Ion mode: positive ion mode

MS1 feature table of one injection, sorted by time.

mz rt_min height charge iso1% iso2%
580.580 15.04 2.2e1 - - -
618.584 15.04 1.9e1 - - -
579.560 15.04 1.5e1 - - -
630.574 15.04 1.3e1 - - -
672.626 15.04 1.2e1 - - -
510.504 15.05 3.3e1 - - -
610.632 15.05 2.3e1 - - -
492.457 15.05 1.9e1 - - -
521.490 15.05 1.7e1 - - -
478.441 15.05 9.1e0 - - -
100.014 15.06 5.5e1 - - -
314.279 15.06 4.2e1 - - -
505.247 15.06 2.9e1 - - -
156.990 15.06 1.5e1 - - -
102.508 15.06 1.1e1 - - -
608.615 15.07 2.7e1 - - -
510.494 15.07 2.7e1 - - -
594.579 15.07 2.2e1 - - -
286.908 15.07 2.1e1 - - -
113.518 15.08 1.6e1 - - -
582.225 15.08 1.5e1 - - -
625.643 15.08 1.0e1 - - -
456.443 15.08 7.6e0 - - -
485.283 15.09 3.6e1 - - -
574.532 15.09 2.4e1 - - -
183.966 15.09 2.2e1 - - -
581.219 15.09 1.4e1 - - -
540.190 15.09 1.2e1 - - -
101.510 15.09 3.8e1 - - -
580.210 15.09 2.2e1 - - -
630.603 15.09 2.0e1 - - -
113.522 15.09 1.7e1 - - -
604.587 15.09 1.6e1 - - -
670.606 15.09 1.2e1 - - -
715.184 15.10 1.6e1 - - -
661.658 15.10 9.1e0 - - -
508.490 15.11 2.4e1 - - -
512.521 15.11 2.3e1 - - -
650.650 15.11 2.1e1 - - -
101.968 15.11 1.6e1 - - -
549.512 15.11 1.3e1 - - -
523.501 15.11 1.2e1 - - -
284.913 15.12 4.6e1 - - -
660.643 15.12 1.8e1 - - -
542.550 15.12 1.6e1 - - -
183.971 15.12 1.2e1 - - -
520.488 15.13 2.7e1 - - -
337.273 15.13 1.8e1 - - -
530.468 15.13 1.4e1 - - -
158.991 15.13 7.1e0 - - -
578.566 15.14 2.8e1 - - -
550.537 15.14 2.5e1 - - -
526.541 15.14 2.3e1 - - -
156.991 15.14 1.8e1 - - -
644.614 15.14 1.8e1 - - -
511.508 15.14 1.4e1 - - -
167.991 15.14 1.3e1 - - -
603.443 15.14 9.1e0 - - -
597.611 15.14 9.1e0 - - -
498.502 15.15 2.3e1 1 35 -
241.887 15.15 2.0e1 - - -
556.574 15.15 1.6e1 - - -
651.682 15.15 8.1e0 - - -
592.579 15.15 3.1e1 - - -
138.981 15.15 2.7e1 - - -
590.567 15.15 2.7e1 - - -
606.590 15.15 2.6e1 - - -
247.888 15.15 1.3e1 - - -
453.785 15.16 2.7e1 - - -
525.515 15.16 1.6e1 - - -
674.661 15.16 1.6e1 - - -
124.967 15.16 1.2e1 - - -
645.603 15.16 1.0e1 - - -
146.983 15.17 2.8e1 - - -
256.917 15.17 1.8e1 - - -
113.969 15.17 1.7e1 - - -
672.618 15.17 1.5e1 - - -
125.973 15.17 1.4e1 - - -
158.967 15.17 1.2e1 - - -
186.985 15.18 5.0e1 - - -
468.282 15.18 1.2e1 - - -
490.443 15.18 8.1e0 - - -
568.578 15.19 2.3e1 - - -
543.206 15.19 2.1e1 - - -
544.486 15.19 1.5e1 - - -
535.488 15.19 1.1e1 - - -
102.097 15.19 8.1e0 - - -
165.995 15.20 3.6e1 - - -
636.624 15.20 2.2e1 - - -
532.490 15.20 2.0e1 - - -
664.693 15.20 2.0e1 - - -
689.669 15.20 1.1e1 - - -
101.012 15.20 3.6e1 - - -
566.560 15.20 2.5e1 - - -
110.018 15.20 2.1e1 - - -
485.496 15.20 1.0e1 - - -
637.324 15.20 1.0e1 - - -
562.529 15.21 3.3e1 - - -
453.791 15.21 2.9e1 - - -
554.563 15.21 2.4e1 - - -
